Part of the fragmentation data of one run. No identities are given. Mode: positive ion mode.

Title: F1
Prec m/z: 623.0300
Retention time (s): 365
mz | INTENSITY (%)
--- | ---
98.9855 | 4
269.9373 | 4
331.9533 | 7
333.9545 | 4
351.9621 | 5
361.2743 | 10
393.9698 | 17
413.9753 | 7
415.9756 | 10
455.9869 | 18
475.9970 | 20
477.9880 | 29
478.9813 | 6
540.0050 | 92
541.0098 | 9
558.0167 | 26
621.4165 | 33
623.0323 | 100
END

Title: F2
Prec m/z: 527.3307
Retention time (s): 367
mz | INTENSITY (%)
--- | ---
159.1413 | 7
390.2225 | 6
402.9449 | 4
462.9263 | 6
524.8267 | 6
527.3293 | 100
END

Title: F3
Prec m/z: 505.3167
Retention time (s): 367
mz | INTENSITY (%)
--- | ---
183.0281 | 4
210.1040 | 4
312.9930 | 5
502.3180 | 6
502.8080 | 5
505.3148 | 100
END

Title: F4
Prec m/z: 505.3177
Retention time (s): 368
mz | INTENSITY (%)
--- | ---
101.0983 | 7
133.1007 | 6
361.2748 | 31
362.2821 | 12
371.9317 | 6
379.3692 | 5
391.9951 | 6
502.3161 | 6
502.8106 | 16
503.2351 | 5
505.3147 | 100
END

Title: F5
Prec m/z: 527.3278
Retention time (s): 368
mz | INTENSITY (%)
--- | ---
89.0604 | 6
133.0862 | 8
385.2723 | 10
481.2672 | 5
524.2963 | 6
525.3201 | 7
527.3301 | 100
END

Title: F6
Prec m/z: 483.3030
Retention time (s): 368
mz | INTENSITY (%)
--- | ---
104.1063 | 11
133.0904 | 4
184.0733 | 27
415.1418 | 4
465.3173 | 6
480.2873 | 6
481.2689 | 8
483.3049 | 100
END

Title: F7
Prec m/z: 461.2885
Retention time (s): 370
mz | INTENSITY (%)
--- | ---
302.9748 | 6
312.9029 | 6
329.6534 | 7
458.2776 | 10
461.2921 | 100
END

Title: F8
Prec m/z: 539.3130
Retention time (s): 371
mz | INTENSITY (%)
--- | ---
104.1083 | 6
146.9828 | 9
184.0745 | 100
223.0208 | 2
308.2545 | 3
337.2747 | 6
359.2546 | 4
483.2477 | 27
484.2509 | 3
539.3102 | 2
END

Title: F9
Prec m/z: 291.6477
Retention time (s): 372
mz | INTENSITY (%)
--- | ---
56.9673 | 9
86.0996 | 26
104.1091 | 34
112.9920 | 12
123.0105 | 9
125.0011 | 42
136.9317 | 16
139.0099 | 10
162.9477 | 55
166.0641 | 22
180.9594 | 15
181.0292 | 22
184.0761 | 100
185.0746 | 9
191.0459 | 9
192.9585 | 13
198.9700 | 16
240.0989 | 40
END

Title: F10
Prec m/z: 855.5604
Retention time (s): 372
mz | INTENSITY (%)
--- | ---
104.1076 | 12
190.9347 | 5
202.9481 | 5
855.5643 | 100
END

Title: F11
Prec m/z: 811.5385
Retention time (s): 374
mz | INTENSITY (%)
--- | ---
184.0746 | 100
185.0780 | 3
808.5800 | 3
809.5962 | 2
811.5386 | 55
END

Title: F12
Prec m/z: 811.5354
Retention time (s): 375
mz | INTENSITY (%)
--- | ---
89.0605 | 2
104.1081 | 21
184.0751 | 100
185.0781 | 6
483.2535 | 6
520.3452 | 4
542.3201 | 11
543.3313 | 4
551.3104 | 2
558.3073 | 2
659.1513 | 3
809.5854 | 3
811.5367 | 42
END

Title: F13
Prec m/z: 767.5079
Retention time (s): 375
mz | INTENSITY (%)
--- | ---
104.1083 | 12
184.0733 | 11
483.2449 | 5
542.3218 | 3
543.3062 | 2
548.7297 | 2
558.3036 | 3
593.1221 | 2
767.5092 | 100
END

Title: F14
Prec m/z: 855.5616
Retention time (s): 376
mz | INTENSITY (%)
--- | ---
104.1083 | 100
105.1117 | 7
184.0795 | 5
483.2516 | 27
484.2432 | 7
520.3402 | 11
531.2372 | 5
542.3231 | 48
543.3205 | 17
566.3244 | 6
667.4031 | 6
855.5648 | 53
END

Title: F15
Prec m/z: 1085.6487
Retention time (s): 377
mz | INTENSITY (%)
--- | ---
104.1080 | 75
184.0718 | 8
288.1562 | 8
483.2470 | 9
507.2475 | 7
520.3421 | 26
521.3459 | 6
542.3215 | 73
543.3284 | 21
544.3397 | 100
545.3445 | 37
558.3565 | 10
566.3217 | 79
567.3239 | 22
568.3418 | 32
569.3341 | 9
647.4340 | 6
1085.6503 | 63
END

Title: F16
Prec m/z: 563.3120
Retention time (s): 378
mz | INTENSITY (%)
--- | ---
86.0999 | 2
104.1085 | 57
146.9813 | 2
184.0766 | 8
383.2570 | 2
479.1870 | 2
507.2481 | 100
508.2561 | 16
526.3271 | 3
533.7921 | 3
550.3273 | 2
563.3137 | 8
END

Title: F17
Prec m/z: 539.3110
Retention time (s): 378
mz | INTENSITY (%)
--- | ---
104.1083 | 81
146.9842 | 6
184.0738 | 100
209.0479 | 3
258.1117 | 3
483.2483 | 53
484.2519 | 9
487.0619 | 4
493.2375 | 3
526.3282 | 15
536.3467 | 3
END

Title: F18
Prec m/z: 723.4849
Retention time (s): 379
mz | INTENSITY (%)
--- | ---
179.1419 | 2
184.0751 | 8
530.8654 | 2
723.4844 | 100
END

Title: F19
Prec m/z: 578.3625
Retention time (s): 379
mz | INTENSITY (%)
--- | ---
159.1399 | 5
306.9468 | 4
370.1381 | 4
518.3190 | 6
559.7925 | 4
575.3619 | 6
578.3630 | 100
END

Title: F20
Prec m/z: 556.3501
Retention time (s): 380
mz | INTENSITY (%)
--- | ---
124.0819 | 3
133.0873 | 4
159.1394 | 4
191.1311 | 3
227.1582 | 3
459.2488 | 3
556.3523 | 100
END

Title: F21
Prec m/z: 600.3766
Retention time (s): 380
mz | INTENSITY (%)
--- | ---
89.0566 | 5
104.1095 | 9
133.0859 | 8
338.9839 | 5
461.8742 | 6
486.3873 | 5
600.3770 | 100
END

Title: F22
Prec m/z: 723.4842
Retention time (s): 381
mz | INTENSITY (%)
--- | ---
104.1080 | 5
184.0713 | 5
459.2445 | 7
460.2474 | 4
478.3338 | 4
518.3236 | 11
574.1628 | 3
592.2488 | 3
723.4851 | 100
END

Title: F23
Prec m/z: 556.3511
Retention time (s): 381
mz | INTENSITY (%)
--- | ---
89.0638 | 7
159.1421 | 4
295.1961 | 3
381.1788 | 6
436.3249 | 3
554.3466 | 4
554.6764 | 4
556.3508 | 100
END

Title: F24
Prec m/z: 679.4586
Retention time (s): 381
mz | INTENSITY (%)
--- | ---
104.1084 | 4
275.9701 | 3
323.1556 | 3
483.2527 | 3
679.4616 | 100
END

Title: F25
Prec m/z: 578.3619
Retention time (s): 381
mz | INTENSITY (%)
--- | ---
95.0857 | 7
104.1078 | 26
146.9829 | 11
240.1020 | 27
277.1624 | 10
278.1676 | 7
295.1944 | 8
431.1836 | 13
449.1925 | 10
459.2494 | 29
475.2269 | 10
478.2662 | 14
482.7347 | 12
518.3211 | 100
519.3302 | 28
520.3355 | 18
534.2881 | 20
578.3626 | 93
END

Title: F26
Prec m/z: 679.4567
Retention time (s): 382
mz | INTENSITY (%)
--- | ---
104.1070 | 5
147.1049 | 3
184.0745 | 5
518.3245 | 4
679.4597 | 100
END

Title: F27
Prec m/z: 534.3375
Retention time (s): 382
mz | INTENSITY (%)
--- | ---
59.0531 | 3
89.0604 | 8
103.0778 | 3
104.1090 | 4
293.0226 | 3
374.1131 | 3
467.4534 | 4
478.3190 | 3
531.8325 | 6
534.3387 | 100
END

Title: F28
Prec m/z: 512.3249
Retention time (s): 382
mz | INTENSITY (%)
--- | ---
89.0607 | 11
104.1068 | 7
133.0881 | 8
313.2760 | 4
337.2841 | 5
429.1242 | 4
512.3247 | 100
END

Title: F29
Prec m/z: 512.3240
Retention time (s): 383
mz | INTENSITY (%)
--- | ---
89.0593 | 2
101.0975 | 3
103.0745 | 3
147.1045 | 3
184.0727 | 3
310.8633 | 2
339.1523 | 2
396.8463 | 2
509.3182 | 3
510.3156 | 4
512.3265 | 100
END

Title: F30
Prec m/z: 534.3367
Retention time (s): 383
mz | INTENSITY (%)
--- | ---
151.9360 | 3
191.1320 | 4
195.0024 | 4
358.8489 | 3
531.3262 | 12
531.8326 | 9
534.3365 | 100
END

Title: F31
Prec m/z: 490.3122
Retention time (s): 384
mz | INTENSITY (%)
--- | ---
133.0876 | 5
401.1581 | 5
487.3133 | 6
490.3127 | 100
END

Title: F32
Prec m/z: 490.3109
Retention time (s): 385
mz | INTENSITY (%)
--- | ---
159.1372 | 3
177.1164 | 4
247.1969 | 3
366.2440 | 3
487.3034 | 6
490.3129 | 100
END

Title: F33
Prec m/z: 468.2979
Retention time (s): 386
mz | INTENSITY (%)
--- | ---
133.0858 | 7
237.1210 | 5
261.1546 | 5
466.2388 | 5
468.2990 | 100
END

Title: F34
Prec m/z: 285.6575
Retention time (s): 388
mz | INTENSITY (%)
--- | ---
86.0990 | 11
104.1092 | 38
112.9921 | 57
118.9222 | 14
125.0009 | 12
131.0031 | 12
136.9336 | 7
162.9489 | 31
163.0163 | 7
180.9581 | 18
184.0755 | 100
192.9593 | 18
198.9697 | 7
208.0078 | 6
210.9697 | 9
222.0245 | 11
236.9844 | 9
240.0311 | 6
END

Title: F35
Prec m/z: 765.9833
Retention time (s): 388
mz | INTENSITY (%)
--- | ---
104.1088 | 51
105.1121 | 5
459.2518 | 8
478.3335 | 2
496.3427 | 8
497.3434 | 3
515.3109 | 15
515.8167 | 10
518.3223 | 100
519.3263 | 30
520.3309 | 7
762.9813 | 42
763.4799 | 44
763.9813 | 22
END

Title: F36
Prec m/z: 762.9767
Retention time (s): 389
mz | INTENSITY (%)
--- | ---
104.1092 | 9
184.0747 | 100
185.0785 | 22
186.0792 | 3
496.3484 | 3
515.3153 | 3
515.8121 | 2
518.3253 | 14
519.3289 | 4
758.5750 | 2
759.5731 | 68
760.5786 | 43
762.9758 | 8
END

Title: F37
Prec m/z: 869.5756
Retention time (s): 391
mz | INTENSITY (%)
--- | ---
104.1085 | 15
544.3352 | 3
717.4149 | 4
787.1414 | 4
869.5797 | 100
END

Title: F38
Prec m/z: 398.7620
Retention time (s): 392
mz | INTENSITY (%)
--- | ---
86.0974 | 8
125.0004 | 13
163.0164 | 14
194.9349 | 6
270.9365 | 5
295.1960 | 8
319.1939 | 100
320.1998 | 14
332.2550 | 5
337.2067 | 94
338.2092 | 9
339.2197 | 9
340.2300 | 5
379.3165 | 7
380.3151 | 7
END

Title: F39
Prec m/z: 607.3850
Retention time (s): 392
mz | INTENSITY (%)
--- | ---
89.0594 | 5
104.1080 | 10
134.0943 | 5
145.1245 | 5
171.1034 | 5
177.1138 | 4
186.1261 | 7
205.1447 | 3
209.7837 | 3
240.1083 | 3
501.2420 | 4
535.2106 | 3
544.3341 | 5
604.3900 | 4
605.3920 | 4
607.3858 | 100
END

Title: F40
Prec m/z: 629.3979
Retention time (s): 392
mz | INTENSITY (%)
--- | ---
104.1090 | 8
133.0899 | 6
173.0980 | 5
195.7749 | 5
535.2935 | 6
629.3986 | 100
END

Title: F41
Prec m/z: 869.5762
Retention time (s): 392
mz | INTENSITY (%)
--- | ---
104.1073 | 16
834.5799 | 6
869.5812 | 100
END

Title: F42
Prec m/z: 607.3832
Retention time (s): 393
mz | INTENSITY (%)
--- | ---
104.1090 | 10
133.0881 | 4
147.1024 | 7
177.1139 | 5
257.1394 | 3
502.3250 | 4
604.3673 | 4
607.3864 | 100
END

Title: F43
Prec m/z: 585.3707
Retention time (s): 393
mz | INTENSITY (%)
--- | ---
101.0992 | 4
133.0890 | 3
159.1384 | 3
328.3943 | 2
504.3477 | 2
518.3299 | 2
582.8867 | 3
583.3469 | 4
585.3733 | 100
END

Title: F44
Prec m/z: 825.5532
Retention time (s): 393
mz | INTENSITY (%)
--- | ---
184.0770 | 11
502.3235 | 3
527.0020 | 5
619.0297 | 3
620.7623 | 4
825.5547 | 100
END

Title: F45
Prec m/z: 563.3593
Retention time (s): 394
mz | INTENSITY (%)
--- | ---
89.0606 | 6
104.1073 | 7
133.0862 | 5
145.1228 | 4
288.9252 | 3
457.2071 | 5
475.2094 | 3
509.7309 | 3
518.2617 | 6
520.3266 | 3
529.3398 | 3
560.3497 | 4
563.3610 | 100
END

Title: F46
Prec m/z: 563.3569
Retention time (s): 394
mz | INTENSITY (%)
--- | ---
89.0622 | 7
133.0872 | 4
226.9489 | 3
319.1925 | 3
457.2050 | 5
475.2129 | 11
476.2059 | 4
478.3274 | 2
518.2515 | 4
519.2573 | 5
519.3217 | 3
560.8480 | 5
561.3524 | 5
563.3585 | 100
END

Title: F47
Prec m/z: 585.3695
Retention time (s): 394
mz | INTENSITY (%)
--- | ---
131.1080 | 4
145.1246 | 4
177.1137 | 3
524.2751 | 3
525.1834 | 5
525.2714 | 5
529.9796 | 3
582.3613 | 7
582.8503 | 3
583.3541 | 3
585.3710 | 100
END

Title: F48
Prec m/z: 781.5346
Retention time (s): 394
mz | INTENSITY (%)
--- | ---
86.0978 | 11
146.9840 | 25
184.0739 | 77
185.0749 | 6
575.5100 | 7
576.5023 | 6
597.4947 | 16
598.4930 | 8
599.4800 | 5
721.4796 | 29
722.4907 | 9
723.4990 | 5
781.5301 | 100
END

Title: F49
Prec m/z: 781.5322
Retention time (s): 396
mz | INTENSITY (%)
--- | ---
86.0973 | 6
146.9830 | 22
184.0756 | 68
468.1176 | 2
507.3605 | 3
544.3732 | 2
575.5082 | 7
576.5106 | 6
585.3737 | 2
597.4883 | 24
598.4871 | 9
599.5060 | 3
721.4765 | 18
722.4810 | 9
723.4778 | 3
781.5327 | 100
END

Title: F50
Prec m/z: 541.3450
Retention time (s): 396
mz | INTENSITY (%)
--- | ---
86.0972 | 3
104.1091 | 34
105.1125 | 3
146.9867 | 3
339.2922 | 4
485.2655 | 100
486.2715 | 14
501.2221 | 2
504.3495 | 3
511.7962 | 4
538.3472 | 2
539.3457 | 4
541.3449 | 46
END

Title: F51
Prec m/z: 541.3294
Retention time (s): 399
mz | INTENSITY (%)
--- | ---
86.0979 | 3
104.1091 | 61
105.1133 | 3
146.9840 | 8
184.0759 | 2
339.2914 | 4
372.1894 | 3
485.2666 | 100
486.2693 | 17
504.2771 | 2
504.3477 | 6
511.7932 | 4
512.2957 | 3
END

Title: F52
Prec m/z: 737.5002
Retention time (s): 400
mz | INTENSITY (%)
--- | ---
104.1083 | 5
124.9991 | 4
184.0738 | 49
341.1540 | 4
445.9004 | 3
485.2689 | 5
593.1733 | 4
636.8798 | 4
737.5034 | 100
END

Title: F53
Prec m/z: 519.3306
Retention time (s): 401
mz | INTENSITY (%)
--- | ---
86.0989 | 8
104.1079 | 36
184.0748 | 100
258.1118 | 4
459.2477 | 4
460.2395 | 2
504.3432 | 12
516.3286 | 3
516.8240 | 3
519.3322 | 79
END

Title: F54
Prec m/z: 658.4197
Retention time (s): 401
mz | INTENSITY (%)
--- | ---
104.1125 | 8
129.0920 | 6
133.0845 | 6
145.1248 | 8
177.1116 | 8
189.1540 | 5
557.0166 | 6
655.4343 | 5
658.4169 | 100
END

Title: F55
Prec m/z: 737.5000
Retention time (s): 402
mz | INTENSITY (%)
--- | ---
120.9903 | 4
159.1399 | 5
184.0759 | 46
185.0785 | 5
734.5665 | 8
737.5076 | 100
END

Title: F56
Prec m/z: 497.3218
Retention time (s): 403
mz | INTENSITY (%)
--- | ---
104.1071 | 6
133.0852 | 4
184.0745 | 28
379.1477 | 3
402.9091 | 4
443.2523 | 3
478.3309 | 6
494.3172 | 8
494.8130 | 9
497.3192 | 100
END

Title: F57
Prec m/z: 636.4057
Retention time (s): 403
mz | INTENSITY (%)
--- | ---
89.0612 | 12
133.0858 | 8
147.1023 | 8
177.1108 | 9
184.0784 | 6
189.1506 | 7
203.1668 | 5
552.0861 | 5
636.4081 | 100
END

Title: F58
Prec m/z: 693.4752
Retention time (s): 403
mz | INTENSITY (%)
--- | ---
101.0998 | 4
184.0757 | 12
187.1190 | 4
434.9669 | 4
575.3157 | 5
693.4740 | 100
END

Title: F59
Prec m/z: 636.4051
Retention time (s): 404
mz | INTENSITY (%)
--- | ---
89.0618 | 7
101.0586 | 3
133.0918 | 5
159.1375 | 4
184.0779 | 5
189.1495 | 4
199.0961 | 4
502.3323 | 4
569.2993 | 5
636.4059 | 100
END

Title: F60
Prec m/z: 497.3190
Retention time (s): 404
mz | INTENSITY (%)
--- | ---
104.1082 | 10
184.0755 | 29
313.2792 | 7
391.9221 | 4
440.7950 | 4
478.3358 | 7
494.3088 | 4
494.8158 | 5
497.3199 | 100
END

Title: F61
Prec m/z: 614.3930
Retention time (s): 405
mz | INTENSITY (%)
--- | ---
103.0782 | 4
211.1169 | 3
226.9502 | 4
540.4338 | 4
614.3923 | 100
END

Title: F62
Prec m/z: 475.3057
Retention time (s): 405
mz | INTENSITY (%)
--- | ---
89.0613 | 6
90.9800 | 5
147.1015 | 6
328.8715 | 4
408.1095 | 4
472.3055 | 9
475.3063 | 100
END

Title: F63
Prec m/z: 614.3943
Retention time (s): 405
mz | INTENSITY (%)
--- | ---
89.0594 | 5
133.0870 | 14
177.1141 | 8
211.0997 | 4
365.1384 | 4
614.3951 | 100
END

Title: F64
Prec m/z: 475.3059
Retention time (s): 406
mz | INTENSITY (%)
--- | ---
408.3045 | 4
472.3017 | 11
472.7936 | 6
475.3089 | 100
END

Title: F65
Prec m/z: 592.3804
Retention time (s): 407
mz | INTENSITY (%)
--- | ---
89.0604 | 11
104.1109 | 7
133.0883 | 9
145.1278 | 4
147.1037 | 4
177.1106 | 4
184.0741 | 17
241.1450 | 4
529.7180 | 4
589.3699 | 8
592.3785 | 100
END

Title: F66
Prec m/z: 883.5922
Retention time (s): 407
mz | INTENSITY (%)
--- | ---
104.1098 | 10
203.1777 | 5
283.0237 | 11
621.1557 | 5
627.5376 | 13
628.5432 | 8
714.9803 | 7
780.5453 | 8
881.4790 | 5
881.7059 | 7
883.5951 | 100
END

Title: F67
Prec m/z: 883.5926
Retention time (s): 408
mz | INTENSITY (%)
--- | ---
341.3047 | 6
627.5322 | 14
815.4361 | 5
883.5995 | 100
END

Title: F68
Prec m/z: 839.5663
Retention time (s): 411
mz | INTENSITY (%)
--- | ---
184.0739 | 22
502.3240 | 4
575.5187 | 4
577.5032 | 4
597.4736 | 4
668.8261 | 4
721.4642 | 6
776.5414 | 5
780.5504 | 12
781.5309 | 5
782.5682 | 5
839.5706 | 100
END

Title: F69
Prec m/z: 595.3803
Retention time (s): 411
mz | INTENSITY (%)
--- | ---
89.0621 | 6
184.0748 | 100
185.0797 | 10
186.8004 | 3
245.2409 | 3
420.1865 | 3
427.8381 | 4
592.3806 | 79
592.8824 | 57
593.3859 | 18
595.3802 | 23
END

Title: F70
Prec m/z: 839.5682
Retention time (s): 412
mz | INTENSITY (%)
--- | ---
146.9818 | 4
184.0740 | 20
226.9536 | 4
378.1713 | 4
478.3253 | 10
502.3256 | 7
575.5011 | 8
586.2703 | 4
651.5493 | 5
712.8820 | 4
780.5543 | 12
781.5477 | 7
782.5580 | 6
836.6222 | 6
839.5720 | 100
END

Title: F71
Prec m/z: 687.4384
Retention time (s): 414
mz | INTENSITY (%)
--- | ---
89.0609 | 5
103.0738 | 5
133.0872 | 4
177.1123 | 4
184.0720 | 12
203.1671 | 6
205.1477 | 4
215.1501 | 6
449.9683 | 4
526.0019 | 5
570.6614 | 4
639.2802 | 6
684.9674 | 5
685.4374 | 4
687.4395 | 100
END

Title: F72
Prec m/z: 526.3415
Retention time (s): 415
mz | INTENSITY (%)
--- | ---
89.0609 | 6
103.0756 | 6
168.9821 | 4
184.0740 | 21
345.2067 | 5
426.3177 | 8
480.7246 | 6
523.2741 | 6
523.8387 | 7
524.3257 | 6
524.3790 | 6
526.3409 | 100
END

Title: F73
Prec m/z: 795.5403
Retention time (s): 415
mz | INTENSITY (%)
--- | ---
92.8829 | 6
104.1083 | 7
131.1064 | 6
135.0121 | 5
184.0740 | 57
795.5423 | 100
END

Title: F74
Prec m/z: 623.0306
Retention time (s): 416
mz | INTENSITY (%)
--- | ---
184.0766 | 9
290.9339 | 4
331.9558 | 7
351.9620 | 6
353.9604 | 4
354.9421 | 4
393.9760 | 12
413.9793 | 8
415.9750 | 10
455.9938 | 15
457.9884 | 6
475.9962 | 16
477.9967 | 25
478.9939 | 4
540.0113 | 80
541.0156 | 11
558.0223 | 26
623.0368 | 100
END

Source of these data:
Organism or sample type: Homo sapiens
Mass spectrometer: maXis
Material: blood serum
Clinical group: inflammatory bowel disease
Study: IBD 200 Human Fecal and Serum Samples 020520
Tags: human, fecal, IBD
